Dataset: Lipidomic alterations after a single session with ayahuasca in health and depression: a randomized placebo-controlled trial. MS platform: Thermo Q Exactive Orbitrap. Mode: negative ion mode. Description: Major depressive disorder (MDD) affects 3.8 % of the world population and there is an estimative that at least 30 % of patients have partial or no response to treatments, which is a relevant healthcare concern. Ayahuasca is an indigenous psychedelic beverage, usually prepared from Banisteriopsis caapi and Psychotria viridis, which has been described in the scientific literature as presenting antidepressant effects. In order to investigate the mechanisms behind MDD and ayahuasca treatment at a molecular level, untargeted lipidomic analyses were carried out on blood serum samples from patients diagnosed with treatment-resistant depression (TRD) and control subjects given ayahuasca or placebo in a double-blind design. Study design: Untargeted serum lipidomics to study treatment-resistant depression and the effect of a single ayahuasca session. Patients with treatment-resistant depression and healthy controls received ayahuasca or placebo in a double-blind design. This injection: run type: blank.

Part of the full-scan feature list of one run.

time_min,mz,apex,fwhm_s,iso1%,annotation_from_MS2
12.22,173.1182,4.6e5,73,-,
12.23,301.1656,6.8e5,58,-,
12.23,227.1653,5.6e5,89,-,
12.23,445.2440,5.0e5,81,-,
12.24,287.1864,4.3e5,84,-,
12.26,126.9872,6.2e5,105,-,
12.26,381.2623,5.9e5,89,-,
12.26,137.0272,5.4e5,3,-,
12.27,115.9207,8.0e6,4,-,
12.28,241.1082,9.5e5,111,-,
12.28,259.1551,6.9e5,99,-,
12.29,215.0924,1.0e6,129,-,
12.29,259.1187,5.7e5,114,-,
12.29,475.2547,5.0e5,72,-,
12.29,315.1809,4.4e5,120,-,
12.30,143.0713,7.7e5,122,-,
12.30,217.1080,6.6e5,117,-,
12.30,255.1239,5.5e5,60,-,
12.30,225.1134,5.2e5,84,-,
12.32,339.1997,8.0e6,118,-,
12.32,207.0121,1.9e6,115,-,
12.32,345.1554,6.2e5,112,-,
12.33,371.2074,5.2e5,71,-,
12.34,202.0293,4.5e5,5,-,
12.38,325.1841,1.5e7,116,-,C18H29O3S-
12.38,115.9207,8.4e6,5,-,
12.38,112.9856,4.6e6,172,-,C2F3O2-
12.38,393.1711,1.4e6,111,-,
12.38,327.1802,9.8e5,98,-,
12.38,361.2233,4.7e5,86,-,
12.39,185.0277,1.8e6,101,-,C8H9O3S-
12.39,211.1339,4.8e5,71,-,
12.40,201.0768,5.8e5,74,-,
12.41,124.9913,1.1e7,9,-,
12.41,265.1480,2.4e6,111,-,
12.41,313.1649,1.2e6,102,-,
12.43,185.1182,5.9e5,77,-,
12.43,413.2207,5.9e5,120,-,
12.45,327.2539,6.8e5,77,-,
12.45,226.1449,5.4e5,77,-,
12.46,279.0391,1.1e6,137,-,
12.48,124.9913,1.1e7,7,-,
12.48,365.1371,4.8e5,87,-,
12.51,311.1686,1.6e7,116,-,C17H27O3S-
12.51,326.1876,3.1e6,111,-,
12.52,340.2030,1.7e6,112,-,
12.52,229.1443,4.5e5,94,-,
12.52,113.9262,4.4e5,88,-,
12.56,289.1293,4.8e5,79,-,
12.57,257.1031,5.6e5,116,-,
12.58,115.9207,8.9e6,12,-,
12.60,124.9914,1.1e7,11,-,
12.64,139.0070,1.4e6,104,-,C3H7O4S-
12.64,243.1237,8.6e5,96,-,
12.64,405.2676,7.1e5,77,-,
12.65,156.9809,7.1e5,81,-,
12.70,159.9755,1.5e6,89,-,
12.70,132.9234,4.9e5,56,-,
12.72,209.9688,4.5e5,35,-,
12.74,497.1673,6.2e5,31,-,
12.75,312.1720,2.9e6,106,-,
12.75,100.9336,2.2e6,88,-,
12.75,116.9209,1.0e6,89,-,
12.75,686.5689,7.2e5,85,-,
12.76,158.9754,1.4e7,106,-,
12.76,115.9207,9.2e6,14,-,
12.76,116.9285,1.9e6,92,-,
12.77,239.0961,1.1e6,84,-,
12.79,124.9914,9.8e6,24,-,
12.84,248.0799,5.9e5,24,-,
12.85,115.9207,7.9e6,4,-,
12.94,129.0193,7.2e5,33,-,
12.94,222.9519,4.6e5,34,-,
12.95,260.9462,4.5e5,12,-,
12.96,203.9999,6.9e5,32,-,
12.97,115.9207,8.6e6,6,-,
12.97,409.1633,4.8e5,58,-,
12.97,396.1460,4.6e5,32,-,
12.98,182.9300,2.0e6,13,16,
12.98,483.3098,1.2e6,30,-,
12.98,195.9331,1.1e6,35,-,
12.98,198.9076,6.5e5,15,-,
13.00,209.9490,2.1e7,14,11,
13.00,171.8887,6.4e5,15,-,
13.02,225.9266,1.2e6,17,-,
13.02,184.9272,8.0e5,14,-,
13.02,134.8947,4.5e5,8,-,
13.03,510.3286,6.0e5,28,-,
13.03,383.1431,5.3e5,29,-,
13.04,353.1371,5.0e5,33,-,
13.06,170.9112,5.6e5,25,-,
13.06,173.0041,4.3e5,20,-,
13.07,540.3212,8.4e5,31,-,
13.07,273.0982,6.7e5,15,-,
13.10,441.2629,1.1e7,21,-,
13.10,188.0352,5.1e5,28,-,
13.14,468.2816,6.0e6,26,28,
13.14,443.2593,4.4e6,21,28,
13.14,355.0104,6.7e5,20,-,
13.15,245.1029,1.1e6,25,16,C11H17O6-
13.15,202.9968,9.9e5,24,-,
13.15,168.9141,8.3e5,28,-,
13.15,130.9922,5.2e5,6,-,
13.16,442.2655,3.5e6,18,-,
13.16,513.3020,1.3e6,22,34,
13.16,269.0883,1.3e6,68,-,
13.16,273.1344,9.7e5,118,-,
13.16,519.2791,8.9e5,19,-,
13.16,485.3066,4.7e5,30,-,
13.17,465.3072,2.0e7,26,-,
13.17,353.0136,1.1e6,23,-,
13.17,390.3124,9.1e5,18,-,
13.17,280.9791,8.3e5,13,-,
13.18,159.0662,1.1e6,99,-,
13.20,173.0454,9.9e5,91,-,
13.20,444.9847,4.7e5,10,-,
13.21,362.9816,8.3e5,15,-,
13.21,405.2861,6.9e5,24,-,
13.21,229.1079,6.7e5,98,-,
13.21,332.9202,4.3e5,19,-,
13.22,493.3384,5.7e5,20,-,
13.22,202.0293,5.4e5,11,-,
13.22,359.9392,4.7e5,18,-,
13.23,305.0231,4.2e6,16,-,
13.23,116.9725,3.0e6,24,-,
13.23,121.9441,9.3e5,29,-,
13.23,141.0109,4.6e5,11,-,
13.23,199.0455,4.4e5,23,-,
13.24,466.3096,6.2e6,26,-,
13.24,119.9470,2.7e6,30,-,
13.24,467.3050,1.2e6,23,-,
13.24,118.9695,1.1e6,21,-,
13.24,469.0291,8.4e5,11,-,
13.24,227.0530,7.5e5,13,-,
13.26,143.9913,2.8e6,21,-,
13.26,143.0349,6.4e5,19,-,
13.27,145.0505,3.8e6,20,-,
13.27,387.0261,2.4e6,14,14,
13.27,198.9755,4.5e5,12,-,
13.28,141.0169,7.7e7,41,-,
13.28,356.9647,2.1e6,19,-,
13.28,157.0505,2.0e6,13,-,
13.28,438.9675,1.6e6,16,15,
13.28,301.9805,1.3e6,26,-,
13.28,383.9836,1.1e6,20,-,
13.28,627.0184,7.9e5,14,-,
13.28,465.9865,7.0e5,13,-,
13.28,464.0155,6.7e5,20,-,
13.28,306.0265,4.8e5,16,-,
13.29,276.9587,6.8e5,26,-,
13.29,373.0103,5.2e5,10,-,
13.30,223.0199,4.4e6,21,-,
13.30,358.9615,7.5e5,22,-,
13.30,520.9706,6.8e5,14,-,
13.30,230.0280,6.1e5,11,-,
13.30,178.9782,5.2e5,46,-,
13.30,318.9952,5.1e5,16,-,
13.30,434.9319,5.0e5,15,-,
13.30,468.3082,4.8e5,18,-,
13.30,239.0536,4.7e5,11,-,
13.31,192.9585,7.1e6,38,-,
13.31,463.0123,4.8e6,19,-,
13.31,142.0201,3.3e6,41,19,
13.31,545.0152,2.2e6,14,15,
13.31,274.9618,1.9e6,26,-,
13.31,382.0126,1.5e6,21,-,
13.31,239.0960,4.7e5,9,-,
13.32,219.9774,3.7e6,56,7,
13.32,232.9245,6.3e5,15,-,
13.32,141.0113,5.5e5,14,-,
13.34,400.9983,1.1e6,14,26,
13.34,176.9810,1.1e6,43,-,
13.34,291.0076,6.3e5,11,-,
13.34,254.9609,5.0e5,16,-,
13.34,258.9841,4.6e5,20,-,
13.35,352.9289,1.2e6,15,-,
13.35,447.0348,7.5e5,17,-,
13.35,541.9727,4.9e5,11,-,
13.36,451.2916,1.7e6,17,28,
13.36,574.9660,7.1e5,10,-,
13.36,514.9542,6.5e5,19,-,
13.36,213.0256,6.4e5,16,-,
13.36,141.0225,4.7e5,9,-,
13.36,688.9882,4.5e5,14,-,
13.36,483.0012,4.4e5,16,-,
13.37,448.9967,1.5e6,12,-,
13.37,818.5920,6.8e5,20,56,
13.37,530.9994,6.7e5,13,-,
13.37,596.9569,4.9e5,14,-,
13.38,381.0091,1.2e7,21,-,
13.38,366.9934,2.5e6,13,-,
13.38,269.0131,8.2e5,13,-,
13.38,459.9701,7.2e5,18,-,
13.38,478.9847,5.9e5,17,-,
13.38,178.9429,5.3e5,13,-,
13.38,216.9870,4.5e5,24,-,
13.40,194.9556,2.3e6,34,-,
13.40,524.9825,1.5e6,12,-,
13.40,650.9512,6.0e5,12,-,
13.41,127.0012,3.3e6,16,-,
